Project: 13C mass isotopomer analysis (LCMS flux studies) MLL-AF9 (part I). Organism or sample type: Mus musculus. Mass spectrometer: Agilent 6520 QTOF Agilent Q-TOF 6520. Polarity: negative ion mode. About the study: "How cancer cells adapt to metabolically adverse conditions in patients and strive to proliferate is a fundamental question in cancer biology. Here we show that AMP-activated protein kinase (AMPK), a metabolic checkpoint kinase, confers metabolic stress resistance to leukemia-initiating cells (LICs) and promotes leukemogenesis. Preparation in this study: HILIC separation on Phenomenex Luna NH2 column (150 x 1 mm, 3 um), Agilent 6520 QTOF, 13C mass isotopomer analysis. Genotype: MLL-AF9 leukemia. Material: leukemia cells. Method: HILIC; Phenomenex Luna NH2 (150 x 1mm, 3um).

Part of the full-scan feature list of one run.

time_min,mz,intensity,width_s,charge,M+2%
2.14,629.488,2.0e4,14,1,-
2.14,491.344,1.8e4,10,1,-
2.14,867.187,1.5e4,9,1,100
2.15,627.480,2.1e4,11,1,-
2.15,527.316,1.9e4,10,1,55
2.15,733.574,1.1e4,19,-,-
2.15,435.322,6.8e3,13,1,-
2.17,663.560,8.8e3,17,-,-
2.19,684.606,1.0e5,7,1,39
2.19,421.309,8.9e4,18,1,35
2.19,683.598,6.0e4,7,-,-
2.19,653.496,1.1e4,7,-,-
2.20,684.599,1.0e5,20,-,-
2.20,587.320,2.1e4,16,1,53
2.20,996.012,1.9e4,12,1,-
2.20,119.036,7.9e3,13,-,-
2.20,689.613,7.6e3,22,-,-
2.22,664.603,9.2e3,10,1,-
2.24,682.590,1.1e5,19,1,-
2.24,664.595,1.0e4,18,1,-
2.25,449.342,1.1e5,8,1,-
2.25,679.553,3.7e4,9,-,-
2.25,662.567,1.9e4,16,-,-
2.25,655.510,1.9e4,13,-,-
2.25,996.021,8.2e3,9,-,-
2.25,459.363,7.8e3,10,1,38
2.27,659.543,1.4e5,15,-,-
2.27,656.574,7.9e4,14,1,-
2.27,677.548,6.6e4,14,-,-
2.27,660.557,5.9e4,16,-,-
2.27,658.582,5.8e4,17,-,-
2.27,661.543,5.4e4,15,-,-
2.27,668.609,5.1e4,14,1,-
2.27,670.618,3.6e4,16,1,30
2.27,955.973,2.9e4,18,1,31
2.27,406.156,2.8e4,7,1,7
2.27,642.587,1.5e4,6,1,44
2.27,701.588,1.2e4,6,1,31
2.27,515.150,1.1e4,10,1,57
2.27,233.154,9.5e3,5,-,-
